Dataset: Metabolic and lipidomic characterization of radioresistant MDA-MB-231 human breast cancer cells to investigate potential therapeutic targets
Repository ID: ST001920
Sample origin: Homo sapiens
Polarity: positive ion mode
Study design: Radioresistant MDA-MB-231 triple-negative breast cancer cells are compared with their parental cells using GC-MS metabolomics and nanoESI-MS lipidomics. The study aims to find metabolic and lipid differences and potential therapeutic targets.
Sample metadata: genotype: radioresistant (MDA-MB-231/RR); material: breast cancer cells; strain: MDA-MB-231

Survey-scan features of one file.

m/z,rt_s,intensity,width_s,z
615.1,106,2.2e4,5,-
797.8,106,2.0e4,3,-
730.4,106,2.0e4,4,-
677.3,106,1.9e4,1,-
808.2,106,1.8e4,1,-
752.6,106,1.8e4,2,-
746.5,107,3.5e4,5,-
820.6,107,2.9e4,1,-
703.5,107,2.6e4,3,-
775.1,107,2.4e4,3,-
704.5,107,2.4e4,4,-
590.5,107,2.1e4,4,-
627.0,107,2.0e4,8,-
623.1,107,2.0e4,5,-
722.4,107,1.8e4,2,-
809.5,107,2.9e4,1,-
718.5,107,2.4e4,4,-
627.4,107,2.1e4,5,-
793.8,107,1.9e4,2,-
614.7,107,2.4e4,6,-
769.5,107,2.0e4,9,-
640.6,107,2.0e4,1,-
766.5,107,1.9e4,5,-
763.7,107,1.8e4,10,-
758.0,107,2.6e4,3,-
821.2,107,2.5e4,7,-
832.3,107,2.4e4,14,-
564.2,107,2.1e4,3,-
1038.6,107,2.1e4,3,-
828.5,107,2.5e4,2,1
985.2,107,1.9e4,0,-
625.8,107,1.8e4,5,-
685.1,107,2.5e4,8,-
611.4,107,2.1e4,2,-
1015.4,107,2.0e4,9,-
792.3,107,1.9e4,14,-
615.2,107,2.4e4,3,-
504.6,107,2.1e4,5,-
591.1,107,1.8e4,3,-
820.0,107,3.3e4,9,-
579.3,107,2.4e4,9,-
833.3,107,2.3e4,6,-
1028.3,107,2.2e4,1,-
1038.5,107,2.1e4,12,-
985.4,107,3.1e4,9,-
641.3,107,2.5e4,1,-
1040.4,107,1.9e4,7,-
759.2,108,3.1e4,1,-
733.6,108,2.9e4,2,-
615.0,108,2.5e4,12,-
721.6,108,2.1e4,3,-
577.5,108,2.0e4,11,-
685.9,108,1.9e4,16,1
746.8,108,2.8e4,1,-
790.3,108,2.5e4,5,-
615.0,108,2.1e4,4,-
625.8,108,2.0e4,3,-
578.9,108,3.4e4,6,-
798.1,108,2.6e4,5,-
1035.6,108,2.4e4,12,-
564.1,108,2.2e4,8,-
532.2,108,3.1e4,5,1
774.7,108,2.8e4,7,-
585.1,108,2.4e4,5,-
613.1,108,2.3e4,4,-
811.5,108,2.1e4,10,-
627.2,108,2.0e4,2,-
813.6,108,2.0e4,3,-
508.6,108,3.1e4,4,1
578.0,108,2.4e4,4,-
985.7,108,2.2e4,1,-
777.5,108,2.2e4,2,-
679.9,108,2.1e4,3,-
628.0,108,1.9e4,3,-
806.8,108,1.8e4,2,-
733.5,108,3.6e4,3,-
746.4,108,3.4e4,4,-
822.7,108,2.3e4,3,-
704.4,108,2.0e4,4,1
796.8,108,2.0e4,2,-
532.1,108,3.4e4,8,-
595.2,108,3.1e4,5,-
784.5,108,3.1e4,4,-
832.8,108,2.5e4,10,-
612.1,108,2.5e4,4,-
748.2,108,2.2e4,3,-
623.0,108,2.2e4,7,-
777.1,108,2.1e4,8,-
958.4,108,1.9e4,4,-
985.0,109,2.1e4,7,-
811.3,109,2.0e4,5,-
773.4,109,1.9e4,3,-
707.4,109,1.8e4,2,-
766.6,109,1.8e4,2,-
609.3,109,3.0e4,4,-
734.7,109,2.6e4,1,-
782.7,109,2.4e4,1,-
706.5,109,2.3e4,6,-
622.6,109,2.0e4,5,-
821.4,109,2.0e4,3,-
